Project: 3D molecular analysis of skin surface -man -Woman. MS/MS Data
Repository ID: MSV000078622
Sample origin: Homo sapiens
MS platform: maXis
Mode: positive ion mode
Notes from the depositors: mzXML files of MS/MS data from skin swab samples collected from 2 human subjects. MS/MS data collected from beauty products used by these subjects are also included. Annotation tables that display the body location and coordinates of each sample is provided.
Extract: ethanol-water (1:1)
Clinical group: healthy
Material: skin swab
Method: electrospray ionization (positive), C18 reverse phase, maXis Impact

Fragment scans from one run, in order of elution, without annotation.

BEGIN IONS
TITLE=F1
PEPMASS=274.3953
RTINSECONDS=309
93.067 25
156.170 56
163.974 43
199.128 31
199.991 30
201.030 32
237.181 32
239.239 48
245.762 5
254.190 44
256.262 100
256.887 30
257.018 11
257.187 10
257.269 58
258.776 18
272.253 17
272.299 34
END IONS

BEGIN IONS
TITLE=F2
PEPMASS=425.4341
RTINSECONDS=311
94.985 27
133.084 21
167.074 35
171.134 63
171.157 24
172.146 22
197.095 23
213.084 20
221.129 21
251.135 32
265.163 22
289.148 24
294.990 33
367.147 28
368.666 24
377.228 24
380.116 23
406.273 30
408.317 23
410.278 24
415.263 25
416.179 32
422.769 22
423.166 28
423.197 57
423.234 100
423.316 23
423.728 46
END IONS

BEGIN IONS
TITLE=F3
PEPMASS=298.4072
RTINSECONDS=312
91.055 24
95.047 16
107.091 22
112.997 23
142.078 17
143.104 28
176.121 26
178.133 23
204.229 24
205.017 19
209.198 24
234.136 20
237.179 20
239.246 14
240.090 22
240.189 14
241.173 19
242.126 21
250.258 22
254.130 23
261.192 16
262.251 17
275.260 18
279.196 15
280.264 100
281.264 25
287.121 25
296.280 22
END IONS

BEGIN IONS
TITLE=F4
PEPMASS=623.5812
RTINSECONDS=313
107.082 48
121.101 45
131.092 42
210.114 46
218.244 52
262.003 47
283.082 50
285.350 41
291.130 39
295.147 42
355.163 40
381.214 53
431.293 43
443.981 59
463.231 45
472.128 57
503.173 45
506.280 41
548.324 41
559.286 41
579.269 40
609.333 47
620.301 44
620.367 48
620.831 46
621.208 43
621.354 100
621.418 84
END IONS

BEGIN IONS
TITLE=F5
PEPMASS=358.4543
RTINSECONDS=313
109.112 37
133.103 46
137.043 40
150.999 22
152.177 34
155.107 40
172.192 45
181.152 19
187.022 34
193.114 35
225.046 34
243.105 42
249.190 36
251.122 33
269.101 24
287.030 32
295.226 44
299.220 65
300.221 29
304.234 35
309.211 39
318.173 46
329.235 27
334.324 28
356.214 100
356.420 43
END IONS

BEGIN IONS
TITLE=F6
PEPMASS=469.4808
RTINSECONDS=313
122.082 88
152.072 70
171.135 62
197.089 65
224.133 65
229.091 65
234.033 61
246.099 88
265.331 61
266.149 65
281.217 100
292.167 72
295.226 64
315.043 72
325.096 71
335.139 62
383.175 72
395.246 72
403.226 65
412.275 70
413.293 59
433.274 71
452.287 93
458.291 58
466.794 64
467.117 78
467.199 74
467.252 74
END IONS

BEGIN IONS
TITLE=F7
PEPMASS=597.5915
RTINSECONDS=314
131.081 33
133.086 32
165.087 27
178.112 29
188.098 35
221.108 35
239.104 33
283.039 30
287.091 30
337.194 30
392.207 27
443.219 38
459.276 28
465.777 29
472.206 27
483.231 34
487.075 32
525.338 27
537.217 35
554.160 38
555.318 32
568.772 30
569.246 36
582.334 36
583.302 39
589.322 42
589.685 40
595.344 100
END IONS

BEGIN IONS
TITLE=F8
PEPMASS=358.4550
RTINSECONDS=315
109.062 63
133.024 61
155.105 51
172.966 68
200.120 93
205.117 50
207.248 57
216.174 40
227.126 54
238.004 45
250.155 75
251.195 40
272.129 47
272.306 59
293.216 50
299.222 100
300.211 40
314.154 70
317.099 46
319.193 40
320.182 49
323.216 47
329.048 46
340.291 53
341.306 55
343.206 54
356.191 37
356.308 54
END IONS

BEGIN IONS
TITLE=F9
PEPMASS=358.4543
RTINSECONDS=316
119.082 64
149.132 70
182.108 70
185.152 62
189.113 84
195.044 56
227.129 41
227.200 59
230.072 27
235.085 61
241.217 56
255.093 81
263.136 48
275.947 47
276.093 100
285.005 61
293.182 73
294.277 66
297.807 72
299.216 55
299.919 66
300.129 53
314.218 62
315.146 56
317.170 80
323.191 62
326.318 42
340.275 64
END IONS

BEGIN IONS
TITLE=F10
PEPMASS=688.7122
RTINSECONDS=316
127.073 41
235.128 39
243.156 38
270.056 38
282.063 42
288.276 36
305.208 39
314.229 34
321.187 41
330.299 40
335.217 35
366.306 51
375.160 37
381.352 44
481.519 38
505.195 36
514.279 46
516.823 35
542.345 38
564.184 39
592.114 34
614.183 43
626.778 38
678.808 44
681.585 35
685.359 100
686.034 37
686.411 41
END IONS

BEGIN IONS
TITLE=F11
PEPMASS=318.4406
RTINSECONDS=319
105.033 60
119.082 49
149.141 40
169.161 38
209.011 74
221.156 52
245.235 41
249.146 38
264.263 44
265.133 7
265.244 72
275.190 50
276.185 37
280.231 37
282.279 98
283.284 44
294.327 51
299.150 54
300.284 100
301.211 55
301.316 16
303.898 60
310.679 44
END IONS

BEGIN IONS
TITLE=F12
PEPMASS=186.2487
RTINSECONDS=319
102.053 55
111.116 69
143.953 17
144.060 48
145.852 15
157.139 54
167.105 39
170.149 100
182.148 37
END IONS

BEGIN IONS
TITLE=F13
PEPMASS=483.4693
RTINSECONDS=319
110.974 55
126.895 44
179.102 53
184.086 56
190.955 62
203.036 42
209.161 44
215.122 76
268.106 46
273.147 47
288.204 42
293.182 45
297.116 45
307.192 45
311.212 82
341.148 55
375.109 58
407.091 44
407.686 60
415.201 44
441.356 63
453.240 49
463.812 67
464.283 47
467.311 42
481.160 50
481.262 55
481.306 100
END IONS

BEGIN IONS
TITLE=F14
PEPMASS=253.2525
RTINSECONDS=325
88.059 77
112.121 59
136.036 73
137.934 53
144.087 52
154.076 89
156.145 94
162.931 28
163.150 92
167.067 19
167.149 12
175.106 62
191.173 72
192.030 64
206.042 66
211.085 56
211.944 58
223.116 72
226.102 73
229.091 62
236.138 62
251.119 100
251.164 91
251.280 53
253.256 42
END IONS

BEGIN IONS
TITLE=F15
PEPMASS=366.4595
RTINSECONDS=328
131.122 17
141.815 33
153.016 47
188.069 43
188.096 22
203.175 43
211.062 58
227.057 46
270.111 31
270.160 38
285.159 12
293.210 37
301.119 53
309.992 38
319.101 40
320.222 32
321.123 32
321.205 39
323.223 43
328.179 49
346.317 27
347.058 25
347.266 43
364.224 100
END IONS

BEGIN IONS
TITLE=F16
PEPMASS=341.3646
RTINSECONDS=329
133.102 24
134.091 30
163.109 22
165.092 32
191.110 23
225.234 33
236.135 27
241.232 32
242.256 23
251.123 26
251.161 26
276.258 27
277.228 27
278.256 23
278.279 57
289.206 29
291.274 25
307.280 22
308.294 100
311.325 32
324.294 35
325.212 25
326.203 28
326.306 48
330.161 29
339.181 32
339.243 25
339.724 22
END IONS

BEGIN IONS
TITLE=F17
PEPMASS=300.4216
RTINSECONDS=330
90.046 13
95.088 15
112.079 11
123.116 16
151.009 16
153.055 12
179.184 14
185.071 14
189.123 13
191.104 16
192.949 13
193.165 13
193.956 15
207.169 12
211.001 14
213.035 14
220.783 15
239.094 12
239.240 12
243.103 33
252.272 28
253.059 15
253.257 18
257.249 16
263.229 12
282.278 100
283.278 23
284.283 13
END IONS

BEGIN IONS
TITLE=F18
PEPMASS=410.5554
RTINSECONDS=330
109.060 69
149.183 100
174.007 65
239.018 87
251.116 80
269.249 71
279.210 89
279.236 71
280.231 85
287.091 76
292.256 64
302.284 60
312.168 84
325.165 67
335.188 71
347.010 95
347.095 87
350.220 76
355.254 73
356.264 78
365.178 80
370.039 71
376.332 100
391.250 78
394.354 67
395.176 78
399.909 62
402.680 73
END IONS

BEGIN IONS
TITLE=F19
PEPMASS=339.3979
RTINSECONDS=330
109.033 100
130.999 59
181.113 59
203.147 61
204.050 85
205.157 47
222.110 46
244.999 86
246.824 42
248.001 86
250.112 71
258.243 41
264.017 42
268.130 73
275.795 49
277.188 63
277.241 75
293.209 76
294.273 71
299.092 68
300.171 81
305.159 63
309.271 59
313.812 75
321.241 54
333.013 41
337.196 76
337.232 75
END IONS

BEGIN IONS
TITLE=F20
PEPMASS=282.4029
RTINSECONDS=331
109.104 44
129.163 33
139.106 43
147.997 45
167.106 47
191.173 29
191.972 47
211.221 32
213.128 39
213.163 40
220.211 21
221.032 29
221.088 33
225.226 42
226.108 36
234.116 46
238.155 41
243.224 35
247.238 46
249.722 52
250.121 49
252.268 100
252.307 26
254.867 27
264.274 52
265.267 29
273.076 32
280.855 26
END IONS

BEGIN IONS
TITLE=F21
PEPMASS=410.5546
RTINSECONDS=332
112.117 71
120.103 100
123.114 71
131.086 89
135.080 56
153.087 60
166.035 62
167.811 57
184.909 63
195.095 62
207.115 89
221.038 76
225.011 60
258.041 54
267.974 89
292.311 89
293.149 52
306.151 71
306.325 65
331.059 83
338.336 70
350.206 57
350.295 71
361.149 79
369.895 51
376.333 73
379.168 56
408.274 56
END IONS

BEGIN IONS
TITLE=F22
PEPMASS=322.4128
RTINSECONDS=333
96.994 35
133.110 100
144.934 31
153.026 89
155.106 58
164.985 95
183.144 80
187.113 74
204.085 85
226.100 95
247.974 86
248.840 9
275.228 75
294.169 71
320.230 80
END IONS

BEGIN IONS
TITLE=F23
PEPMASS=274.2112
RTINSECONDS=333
107.085 30
118.084 24
123.046 36
124.027 25
130.088 25
139.140 28
149.101 29
172.115 24
178.119 20
198.128 22
213.126 30
228.909 28
243.032 22
245.190 22
253.121 27
255.078 23
260.962 32
267.053 34
267.157 29
272.193 27
272.294 100
END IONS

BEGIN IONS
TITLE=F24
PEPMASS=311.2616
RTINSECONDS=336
74.906 45
105.031 63
121.065 53
123.145 75
142.937 89
145.054 72
149.056 63
153.164 80
156.858 44
165.083 43
171.078 48
180.092 55
197.035 43
197.118 59
208.130 56
209.113 48
211.184 61
239.158 65
240.091 59
247.213 63
251.193 33
268.255 64
278.287 61
293.208 100
296.296 47
298.203 44
308.307 51
309.197 56
END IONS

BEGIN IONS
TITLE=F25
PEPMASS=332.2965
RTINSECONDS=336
78.066 16
105.034 26
149.059 100
149.096 23
149.162 5
151.130 12
151.149 12
174.055 15
178.167 16
191.034 30
206.103 4
257.231 8
269.279 10
284.294 17
287.100 18
288.149 16
314.184 13
314.300 72
315.233 22
315.303 6
318.101 8
330.293 21
END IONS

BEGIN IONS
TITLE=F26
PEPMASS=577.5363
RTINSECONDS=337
121.098 13
124.072 15
134.090 14
142.937 15
145.095 20
155.096 15
195.126 13
197.074 15
233.277 19
239.020 13
251.143 13
300.148 12
305.206 13
311.124 100
326.783 20
328.217 13
329.139 21
337.106 29
350.207 14
361.203 13
418.263 15
447.303 17
497.316 13
559.253 12
559.291 15
562.349 12
575.327 34
575.921 14
END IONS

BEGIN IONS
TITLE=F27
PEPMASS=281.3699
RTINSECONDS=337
77.069 62
109.100 80
123.103 65
147.118 69
155.139 68
160.921 52
162.980 24
167.142 75
205.067 44
207.167 23
208.084 59
224.019 75
233.192 100
236.164 61
243.229 73
245.212 32
247.163 68
263.224 61
265.258 61
278.862 72
279.161 61
279.238 45
END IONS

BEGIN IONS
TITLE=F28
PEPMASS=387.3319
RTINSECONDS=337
105.068 23
136.924 23
164.074 23
173.097 45
191.103 78
192.110 37
201.148 23
210.087 31
237.144 46
241.144 30
245.156 23
270.113 28
305.108 100
316.198 24
323.116 66
330.145 26
330.184 23
341.126 60
341.220 27
346.134 23
364.143 25
364.193 29
369.211 28
371.244 24
372.242 23
382.151 28
385.195 28
385.330 29
END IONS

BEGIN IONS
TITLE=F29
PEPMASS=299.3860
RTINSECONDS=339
97.102 29
141.091 26
154.023 4
171.174 32
189.133 25
195.975 36
209.125 32
215.089 34
227.932 24
231.076 27
239.081 26
256.268 42
257.250 24
258.253 21
264.265 22
282.273 100
282.315 21
283.281 23
284.296 63
286.860 18
297.201 24
END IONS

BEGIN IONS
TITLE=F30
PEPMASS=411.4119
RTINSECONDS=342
105.069 60
113.060 72
116.956 47
125.023 72
137.847 80
138.022 68
149.100 73
152.054 87
192.175 63
233.069 47
237.053 65
251.078 53
257.200 57
277.151 100
297.206 80
335.231 85
344.139 55
349.234 52
352.159 60
354.175 83
359.131 72
371.024 60
373.243 83
380.230 77
388.199 55
395.228 70
398.141 50
409.209 73
END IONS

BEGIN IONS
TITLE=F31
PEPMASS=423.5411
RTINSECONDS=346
100.050 21
107.084 17
123.084 23
132.105 12
171.121 13
175.071 14
193.156 13
197.081 18
200.171 14
206.119 16
218.992 15
219.140 16
230.824 18
236.190 17
236.971 18
268.117 13
293.206 16
311.800 13
320.290 100
321.298 79
331.171 19
360.219 17
367.118 17
388.195 17
392.197 22
398.178 18
421.279 13
421.708 19
END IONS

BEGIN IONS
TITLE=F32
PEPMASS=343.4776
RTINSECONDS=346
121.103 23
139.072 18
159.115 17
163.075 17
180.224 16
204.092 14
211.059 16
225.256 26
255.226 17
256.190 17
271.159 24
276.341 14
279.240 20
279.283 14
281.242 20
282.224 17
282.277 100
283.276 21
285.096 16
285.859 20
291.264 12
304.201 21
306.248 13
307.270 18
326.303 50
327.254 19
327.301 13
341.197 36
END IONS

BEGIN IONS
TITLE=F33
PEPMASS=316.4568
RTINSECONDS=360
96.118 16
106.049 17
130.061 14
168.972 15
181.981 19
194.014 20
211.203 14
213.098 18
217.205 16
228.967 19
237.228 18
254.816 19
257.111 18
268.175 17
268.295 18
268.318 16
269.287 15
273.184 15
280.295 25
281.278 17
282.280 17
298.309 100
299.247 15
299.313 46
300.315 16
301.308 15
313.844 15
314.193 16
END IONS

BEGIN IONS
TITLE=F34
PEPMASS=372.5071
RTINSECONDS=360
131.002 39
171.105 50
199.139 46
199.920 51
207.030 67
253.204 74
253.258 37
255.245 79
274.132 40
281.248 70
281.882 83
311.184 51
314.186 73
316.295 67
319.303 39
329.189 69
335.165 43
336.327 100
337.326 67
338.320 43
350.872 60
352.704 56
354.100 53
354.336 60
366.290 47
370.062 59
370.284 57
370.328 69
END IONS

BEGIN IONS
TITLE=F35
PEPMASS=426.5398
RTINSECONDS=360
81.903 80
145.984 75
151.108 86
153.123 66
161.094 100
185.132 67
227.065 67
251.188 52
259.173 73
294.358 83
299.202 66
307.248 52
308.268 80
323.055 75
327.123 59
331.188 56
335.153 70
357.143 53
359.244 64
367.330 61
389.791 56
407.265 61
410.335 58
411.165 59
411.270 86
412.110 52
424.273 58
424.347 53
END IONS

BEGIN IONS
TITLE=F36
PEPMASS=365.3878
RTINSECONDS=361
168.992 29
193.125 41
209.074 28
215.151 35
244.167 15
263.115 24
267.266 27
322.358 16
325.136 28
325.165 27
326.152 33
327.199 100
334.215 13
343.147 6
345.148 24
345.208 51
346.298 10
347.254 23
349.139 27
349.167 12
363.132 19
363.161 25
363.204 24
363.253 27
363.291 19
END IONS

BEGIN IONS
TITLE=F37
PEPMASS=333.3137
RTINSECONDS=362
113.060 18
124.119 21
191.098 24
194.888 12
205.099 3
209.183 18
243.176 21
253.212 100
254.217 16
263.225 6
267.156 31
273.220 22
289.060 14
289.174 28
289.229 21
294.205 14
295.253 16
303.205 28
306.216 18
316.178 25
327.145 6
331.087 21
331.200 17
331.261 20
333.310 21
END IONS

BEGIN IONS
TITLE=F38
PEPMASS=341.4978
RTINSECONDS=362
110.052 56
123.079 53
153.086 47
192.882 44
214.099 47
217.152 56
233.184 63
240.228 50
242.987 51
251.075 50
253.046 62
261.176 50
267.169 46
277.181 42
279.192 54
280.271 53
281.127 56
281.227 86
296.294 53
297.240 38
303.236 55
308.225 63
320.723 45
322.315 50
326.303 47
339.203 49
339.244 100
339.331 37
END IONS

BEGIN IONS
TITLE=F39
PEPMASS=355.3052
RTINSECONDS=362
131.993 30
147.056 22
147.109 27
164.047 22
169.194 24
171.006 26
193.120 22
195.122 23
219.207 24
275.204 30
285.035 25
293.207 30
295.175 31
296.164 24
296.297 64
306.199 25
309.712 32
313.183 100
313.774 21
314.186 43
328.987 35
331.197 32
331.309 25
337.228 48
338.337 66
342.378 30
353.146 31
353.344 22
END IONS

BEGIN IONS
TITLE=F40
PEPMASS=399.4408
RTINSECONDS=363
144.070 30
189.216 36
239.237 40
249.102 30
259.773 37
263.749 26
281.242 32
282.150 30
282.274 33
296.003 24
296.289 100
297.298 66
298.312 45
307.224 33
319.124 25
335.035 23
337.301 39
338.244 30
341.237 30
356.155 52
357.140 85
358.145 30
359.139 30
359.260 31
361.300 25
381.321 23
383.212 36
397.251 48
END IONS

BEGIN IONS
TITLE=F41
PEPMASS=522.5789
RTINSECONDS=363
98.984 46
104.111 66
119.095 54
162.134 41
164.813 55
177.128 42
184.075 100
199.078 42
199.148 41
210.114 60
222.098 40
227.207 47
239.077 50
270.249 40
334.238 52
370.333 47
409.192 49
429.165 42
465.152 51
477.186 41
490.033 42
494.904 43
507.265 40
519.424 43
519.968 52
520.299 73
520.330 46
520.958 43
END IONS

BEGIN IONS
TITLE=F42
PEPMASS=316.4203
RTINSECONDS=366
95.091 16
106.084 100
107.092 25
127.025 24
139.049 16
149.056 21
154.162 18
165.135 15
167.064 21
195.139 17
222.075 15
234.134 18
254.217 21
255.225 38
259.863 19
264.108 27
273.132 29
273.165 15
274.209 16
288.233 17
298.266 16
298.309 18
299.309 17
301.217 15
314.184 16
314.233 23
END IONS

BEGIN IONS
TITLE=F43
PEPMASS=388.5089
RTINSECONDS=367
114.091 33
132.105 63
135.079 55
150.115 65
155.083 42
166.056 68
201.164 41
213.053 69
225.020 37
239.893 40
251.164 54
253.763 35
283.184 38
283.264 100
284.267 46
291.169 68
297.155 45
322.102 42
331.193 55
347.182 53
348.165 35
349.187 41
350.307 63
361.213 58
367.214 73
368.137 40
372.268 51
376.465 33
END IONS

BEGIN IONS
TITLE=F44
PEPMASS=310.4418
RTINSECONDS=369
97.065 89
97.088 27
107.053 93
109.026 88
140.939 95
149.090 86
155.968 80
160.133 70
161.092 57
187.141 62
193.114 71
195.063 80
211.950 38
220.875 100
226.173 96
237.029 91
251.162 100
268.169 91
273.184 50
289.267 62
292.174 66
END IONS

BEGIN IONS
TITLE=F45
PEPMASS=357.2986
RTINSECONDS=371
136.119 38
154.024 42
167.128 38
181.158 45
195.033 52
195.158 34
219.744 40
247.153 49
247.206 50
257.118 36
269.249 35
281.078 40
283.261 34
295.227 36
296.295 40
314.185 35
315.200 48
333.068 35
335.185 42
337.166 45
338.248 40
338.338 100
339.153 54
339.215 32
342.341 41
355.290 36
355.326 47
355.369 44
END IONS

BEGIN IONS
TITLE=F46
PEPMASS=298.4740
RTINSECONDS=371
97.099 45
107.146 24
135.130 55
137.092 59
143.100 62
151.117 58
151.153 68
160.134 54
179.054 63
179.174 44
186.215 54
191.187 77
203.017 36
209.190 63
220.084 63
229.119 40
237.045 36
249.986 24
251.234 53
252.200 35
252.937 71
254.113 72
257.253 27
257.936 46
281.239 47
282.281 41
282.316 54
283.221 100
END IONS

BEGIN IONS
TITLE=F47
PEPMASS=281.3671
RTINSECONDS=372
107.088 64
109.114 66
111.118 91
114.076 100
124.120 46
130.994 79
133.098 89
137.096 43
150.921 68
151.114 71
151.141 80
155.108 88
156.106 68
176.967 57
195.145 86
220.172 79
243.231 23
246.225 93
262.182 77
264.248 80
279.091 70
279.147 64
END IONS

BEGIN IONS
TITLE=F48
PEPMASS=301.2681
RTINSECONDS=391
91.076 47
95.084 40
116.051 78
152.119 100
158.162 88
175.031 69
217.078 72
229.898 10
246.220 91
250.980 57
255.925 69
261.047 84
263.189 76
265.256 66
282.276 84
283.062 74
285.232 22
286.238 57
299.116 52
END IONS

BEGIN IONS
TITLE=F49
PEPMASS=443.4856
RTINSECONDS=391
99.046 18
133.100 16
173.072 14
177.111 19
197.110 21
201.162 20
227.122 18
228.166 27
243.042 19
296.335 18
315.209 17
340.237 15
345.240 15
356.947 13
361.227 14
363.307 13
364.301 16
393.126 14
407.229 15
418.713 18
423.368 17
424.089 18
440.388 13
440.877 18
441.260 100
441.403 13
441.765 61
441.939 17
END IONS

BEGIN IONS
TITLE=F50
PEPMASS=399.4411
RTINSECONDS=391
107.085 74
150.099 89
170.046 89
192.034 100
209.134 63
237.077 67
237.181 70
245.110 88
263.083 75
263.186 95
279.198 60
283.266 60
284.165 60
285.148 61
288.272 81
296.297 81
298.270 74
309.277 63
310.310 81
311.307 79
319.281 65
329.178 74
340.123 65
352.689 97
373.438 67
381.254 65
397.231 70
397.740 91
END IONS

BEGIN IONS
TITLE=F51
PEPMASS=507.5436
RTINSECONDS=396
125.131 57
142.067 73
151.007 61
155.067 88
198.129 58
259.109 63
261.105 97
289.039 61
343.210 82
346.721 72
352.682 64
359.207 63
365.160 92
371.170 90
381.193 64
398.300 58
407.334 61
416.221 57
429.321 66
430.320 57
447.238 58
465.985 66
469.341 81
470.329 58
503.913 64
504.262 75
504.293 64
505.313 100
END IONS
